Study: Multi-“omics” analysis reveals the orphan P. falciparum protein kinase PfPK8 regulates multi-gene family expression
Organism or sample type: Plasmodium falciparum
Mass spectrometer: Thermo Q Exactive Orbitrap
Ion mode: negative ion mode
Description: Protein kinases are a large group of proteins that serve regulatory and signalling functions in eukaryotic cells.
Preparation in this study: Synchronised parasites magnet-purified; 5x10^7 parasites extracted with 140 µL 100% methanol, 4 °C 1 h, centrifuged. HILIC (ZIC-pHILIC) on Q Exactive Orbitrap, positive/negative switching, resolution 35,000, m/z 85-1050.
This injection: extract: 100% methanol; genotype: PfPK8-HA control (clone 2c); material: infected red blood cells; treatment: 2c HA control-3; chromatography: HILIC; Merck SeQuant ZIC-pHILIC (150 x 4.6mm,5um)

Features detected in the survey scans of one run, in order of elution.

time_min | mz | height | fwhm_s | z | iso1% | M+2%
14.45 | 261.038 | 1.7e5 | 22 | - | - | -
14.45 | 789.550 | 1.1e5 | 9 | - | - | -
14.45 | 372.222 | 9.5e4 | 27 | - | - | -
14.45 | 372.103 | 7.2e4 | 7 | - | - | -
14.46 | 329.112 | 3.8e5 | 18 | 1 | 17 | -
14.46 | 129.019 | 1.4e5 | 17 | - | - | -
14.46 | 504.197 | 1.1e5 | 9 | - | - | -
14.46 | 561.254 | 8.9e4 | 7 | - | - | -
14.48 | 571.237 | 2.1e5 | 13 | - | - | -
14.48 | 301.965 | 2.0e5 | 11 | - | - | -
14.48 | 476.165 | 1.8e5 | 14 | 1 | 20 | -
14.48 | 375.116 | 1.1e5 | 9 | - | - | -
14.48 | 242.078 | 8.7e4 | 10 | - | - | -
14.48 | 176.936 | 6.9e4 | 10 | - | - | -
14.48 | 316.069 | 6.6e4 | 10 | - | - | -
14.49 | 217.083 | 3.0e5 | 12 | - | - | -
14.49 | 570.083 | 2.5e5 | 10 | 1 | 21 | -
14.49 | 112.993 | 2.4e5 | 6 | - | - | -
14.49 | 357.134 | 1.8e5 | 16 | - | - | -
14.49 | 247.120 | 1.8e5 | 8 | - | - | -
14.49 | 128.045 | 1.6e5 | 11 | - | - | -
14.49 | 260.088 | 1.4e5 | 14 | - | - | -
14.49 | 149.054 | 1.1e5 | 10 | - | - | -
14.49 | 301.123 | 1.0e5 | 10 | - | - | -
14.49 | 745.559 | 8.8e4 | 22 | - | - | -
14.49 | 554.178 | 8.2e4 | 11 | - | - | -
14.49 | 132.868 | 7.5e4 | 26 | - | - | -
14.49 | 438.110 | 6.8e4 | 9 | - | - | -
14.49 | 576.160 | 6.4e4 | 8 | - | - | -
14.51 | 416.130 | 2.5e5 | 10 | - | - | -
14.51 | 483.185 | 8.0e4 | 17 | - | - | -
14.51 | 311.169 | 6.9e4 | 17 | - | - | -
14.51 | 462.122 | 6.6e4 | 10 | - | - | -
14.52 | 495.194 | 2.1e5 | 9 | - | - | -
14.52 | 308.099 | 7.5e4 | 14 | - | - | -
14.52 | 228.051 | 6.5e4 | 9 | - | - | -
14.52 | 572.241 | 6.2e4 | 12 | - | - | -
14.54 | 424.033 | 1.1e5 | 13 | - | - | -
14.54 | 202.036 | 1.1e5 | 9 | - | - | -
14.54 | 441.041 | 8.0e4 | 7 | - | - | -
14.54 | 185.093 | 7.4e4 | 12 | - | - | -
14.54 | 457.169 | 6.7e4 | 11 | - | - | -
14.56 | 188.068 | 4.8e5 | 10 | - | - | -
14.56 | 130.062 | 2.6e5 | 12 | - | - | -
14.56 | 269.075 | 1.9e5 | 11 | - | - | -
14.56 | 288.084 | 1.7e5 | 9 | - | - | -
14.56 | 558.064 | 1.6e5 | 11 | - | - | -
14.56 | 430.159 | 1.3e5 | 17 | 1 | 13 | -
14.56 | 517.176 | 1.3e5 | 6 | - | - | -
14.56 | 257.151 | 1.2e5 | 39 | - | - | -
14.56 | 171.041 | 9.6e4 | 19 | - | - | -
14.56 | 671.130 | 9.5e4 | 7 | - | - | -
14.56 | 186.026 | 6.7e4 | 7 | - | - | -
14.56 | 285.050 | 5.9e4 | 5 | - | - | -
14.56 | 432.100 | 5.7e4 | 9 | - | - | -
14.57 | 370.234 | 1.2e5 | 27 | - | - | -
14.57 | 864.571 | 1.2e5 | 31 | - | - | -
14.57 | 269.089 | 8.5e4 | 14 | - | - | -
14.57 | 189.052 | 7.2e4 | 12 | - | - | -
14.57 | 613.136 | 5.7e4 | 5 | - | - | -
14.57 | 474.184 | 5.4e4 | 16 | - | - | -
14.57 | 141.067 | 5.4e4 | 9 | - | - | -
14.59 | 453.103 | 2.1e5 | 8 | - | - | -
14.59 | 554.147 | 1.3e5 | 7 | - | - | -
14.59 | 230.086 | 9.7e4 | 11 | - | - | -
14.59 | 429.058 | 9.5e4 | 11 | - | - | -
14.59 | 348.091 | 8.1e4 | 6 | - | - | -
14.59 | 301.116 | 7.9e4 | 7 | - | - | -
14.59 | 475.083 | 7.0e4 | 7 | - | - | -
14.60 | 112.978 | 1.8e5 | 9 | - | - | -
14.60 | 340.042 | 1.3e5 | 6 | - | - | -
14.60 | 374.212 | 1.2e5 | 9 | - | - | -
14.60 | 112.997 | 9.7e4 | 5 | - | - | -
14.60 | 323.098 | 8.5e4 | 6 | - | - | -
14.60 | 304.060 | 7.9e4 | 15 | - | - | -
14.60 | 272.054 | 7.5e4 | 8 | - | - | -
14.62 | 318.059 | 3.9e5 | 7 | - | - | -
14.62 | 301.066 | 3.8e5 | 7 | 1 | 11 | -
14.62 | 259.057 | 1.1e5 | 9 | - | - | -
14.62 | 279.083 | 1.0e5 | 8 | - | - | -
14.62 | 317.039 | 7.4e4 | 6 | - | - | -
14.62 | 402.113 | 6.2e4 | 5 | - | - | -
14.62 | 713.474 | 5.6e4 | 6 | - | - | -
14.62 | 632.174 | 5.5e4 | 8 | - | - | -
14.62 | 597.387 | 5.3e4 | 19 | - | - | -
14.63 | 132.015 | 3.9e5 | 18 | - | - | -
14.63 | 810.534 | 3.1e5 | 8 | 1 | 57 | 16
14.63 | 419.107 | 2.8e5 | 8 | - | - | -
14.63 | 215.033 | 1.4e5 | 10 | - | - | -
14.63 | 267.072 | 1.1e5 | 10 | - | - | -
14.63 | 242.052 | 1.0e5 | 14 | - | - | -
14.63 | 488.309 | 6.4e4 | 8 | - | - | -
14.63 | 294.179 | 6.2e4 | 6 | - | - | -
14.63 | 645.403 | 5.0e4 | 9 | - | - | -
14.65 | 478.091 | 1.6e5 | 7 | - | - | -
14.65 | 439.087 | 1.5e5 | 7 | - | - | -
14.65 | 309.082 | 1.2e5 | 6 | - | - | -
14.65 | 334.126 | 9.6e4 | 5 | - | - | -
14.65 | 623.342 | 9.2e4 | 9 | 1 | 24 | -
14.65 | 478.062 | 8.8e4 | 6 | - | - | -
14.65 | 589.178 | 6.8e4 | 4 | - | - | -
14.65 | 849.511 | 6.7e4 | 6 | 1 | 55 | -
14.65 | 489.114 | 6.6e4 | 8 | - | - | -
14.65 | 543.278 | 5.7e4 | 10 | - | - | -
14.65 | 248.984 | 5.6e4 | 6 | - | - | -
14.65 | 103.004 | 5.3e4 | 14 | - | - | -
14.65 | 258.134 | 5.1e4 | 30 | - | - | -
14.67 | 193.065 | 4.2e5 | 11 | - | - | -
14.67 | 343.020 | 3.9e5 | 7 | - | - | -
14.67 | 154.012 | 2.8e5 | 9 | - | - | -
14.67 | 326.026 | 2.6e5 | 6 | - | - | -
14.67 | 119.035 | 2.4e5 | 16 | - | - | -
14.67 | 351.070 | 2.1e5 | 9 | - | - | -
14.67 | 112.994 | 2.0e5 | 12 | - | - | -
14.67 | 171.022 | 1.4e5 | 9 | - | - | -
14.67 | 154.076 | 1.1e5 | 9 | - | - | -
14.67 | 372.115 | 7.2e4 | 7 | - | - | -
14.67 | 343.118 | 7.0e4 | 6 | - | - | -
14.67 | 359.119 | 6.7e4 | 5 | - | - | -
14.67 | 176.044 | 6.4e4 | 7 | - | - | -
14.67 | 132.007 | 5.5e4 | 8 | - | - | -
14.67 | 462.150 | 5.3e4 | 5 | - | - | -
14.68 | 428.215 | 3.2e5 | 12 | 1 | 20 | -
14.68 | 161.046 | 2.9e5 | 18 | - | - | -
14.68 | 496.241 | 2.4e5 | 13 | 1 | 32 | -
14.68 | 143.035 | 2.1e5 | 17 | - | - | -
14.68 | 326.076 | 1.4e5 | 9 | - | - | -
14.68 | 208.078 | 1.3e5 | 11 | - | - | -
14.68 | 303.023 | 7.0e4 | 6 | - | - | -
14.68 | 489.144 | 6.0e4 | 10 | - | - | -
14.70 | 113.024 | 3.1e5 | 16 | - | - | -
14.70 | 495.042 | 1.5e5 | 8 | - | - | -
14.70 | 600.229 | 7.9e4 | 7 | - | - | -
14.70 | 283.105 | 6.7e4 | 11 | - | - | -
14.70 | 653.182 | 6.4e4 | 5 | - | - | -
14.70 | 470.116 | 5.7e4 | 6 | - | - | -
14.70 | 169.986 | 5.3e4 | 7 | - | - | -
14.70 | 99.045 | 5.2e4 | 6 | - | - | -
14.71 | 487.109 | 4.4e5 | 8 | 1 | 17 | -
14.71 | 265.068 | 3.6e5 | 9 | - | - | -
14.71 | 287.100 | 1.5e5 | 10 | - | - | -
14.71 | 670.175 | 1.4e5 | 7 | - | - | -
14.71 | 526.086 | 7.7e4 | 6 | - | - | -
14.71 | 149.046 | 7.5e4 | 8 | - | - | -
14.73 | 448.134 | 4.7e5 | 8 | 1 | 16 | -
14.73 | 789.141 | 3.1e5 | 13 | 1 | 22 | -
14.73 | 114.020 | 2.8e5 | 15 | - | - | -
14.73 | 133.028 | 2.6e5 | 11 | - | - | -
14.73 | 131.035 | 1.6e5 | 40 | - | - | -
14.73 | 470.165 | 9.1e4 | 8 | - | - | -
14.73 | 811.263 | 8.0e4 | 5 | - | - | -
14.73 | 155.059 | 7.5e4 | 24 | - | - | -
14.73 | 495.160 | 7.2e4 | 6 | - | - | -
14.73 | 119.050 | 6.2e4 | 5 | - | - | -
14.73 | 87.008 | 5.9e4 | 8 | - | - | -
14.73 | 850.238 | 5.1e4 | 8 | - | - | -
14.75 | 631.200 | 4.2e5 | 7 | 1 | 18 | -
14.75 | 354.072 | 3.5e5 | 11 | - | - | -
14.75 | 170.991 | 9.3e4 | 8 | - | - | -
14.75 | 154.049 | 9.0e4 | 26 | - | - | -
14.75 | 225.061 | 7.0e4 | 5 | - | - | -
14.75 | 498.163 | 6.5e4 | 8 | - | - | -
14.75 | 853.243 | 5.8e4 | 6 | - | - | -
14.76 | 132.012 | 2.5e5 | 12 | - | - | -
14.76 | 814.265 | 2.5e5 | 8 | 1 | 32 | -
14.76 | 456.066 | 2.0e5 | 10 | - | - | -
14.76 | 154.028 | 1.4e5 | 11 | - | - | -
14.76 | 115.076 | 1.4e5 | 92 | - | - | -
14.76 | 639.133 | 1.3e5 | 9 | - | - | -
14.76 | 337.078 | 9.6e4 | 10 | - | - | -
14.76 | 861.294 | 9.5e4 | 6 | - | - | -
14.76 | 105.936 | 7.2e4 | 15 | - | - | -
14.76 | 180.059 | 6.6e4 | 17 | - | - | -
14.78 | 229.012 | 2.4e5 | 13 | - | - | -
14.78 | 362.122 | 1.7e5 | 9 | - | - | -
14.78 | 822.199 | 1.3e5 | 10 | - | - | -
14.78 | 171.103 | 1.1e5 | 65 | - | - | -
14.78 | 997.333 | 9.4e4 | 6 | - | - | -
14.78 | 91.022 | 6.9e4 | 8 | - | - | -
14.79 | 681.228 | 5.0e5 | 7 | 1 | 18 | -
14.79 | 337.128 | 4.9e5 | 16 | - | - | -
14.79 | 132.047 | 3.2e5 | 6 | - | - | -
14.79 | 728.255 | 1.9e5 | 6 | - | - | -
14.79 | 678.226 | 1.4e5 | 10 | - | - | -
14.79 | 545.189 | 1.4e5 | 10 | - | - | -
14.79 | 972.208 | 1.3e5 | 14 | - | - | -
14.79 | 537.138 | 1.0e5 | 4 | - | - | -
14.79 | 1047.363 | 9.7e4 | 7 | - | - | -
14.79 | 296.052 | 9.1e4 | 10 | - | - | -
14.79 | 1155.276 | 7.4e4 | 9 | - | - | -
14.79 | 112.998 | 7.3e4 | 14 | - | - | -
14.79 | 254.080 | 6.6e4 | 7 | - | - | -
14.79 | 520.145 | 6.1e4 | 5 | - | - | -
14.79 | 152.018 | 5.0e4 | 26 | - | - | -
14.81 | 864.295 | 1.7e5 | 7 | - | - | -
14.81 | 792.155 | 9.8e4 | 12 | - | - | -
14.81 | 242.079 | 8.7e4 | 9 | - | - | -
14.81 | 520.194 | 8.5e4 | 12 | - | - | -
14.81 | 911.322 | 8.2e4 | 5 | - | - | -
14.82 | 229.068 | 1.8e5 | 12 | - | - | -
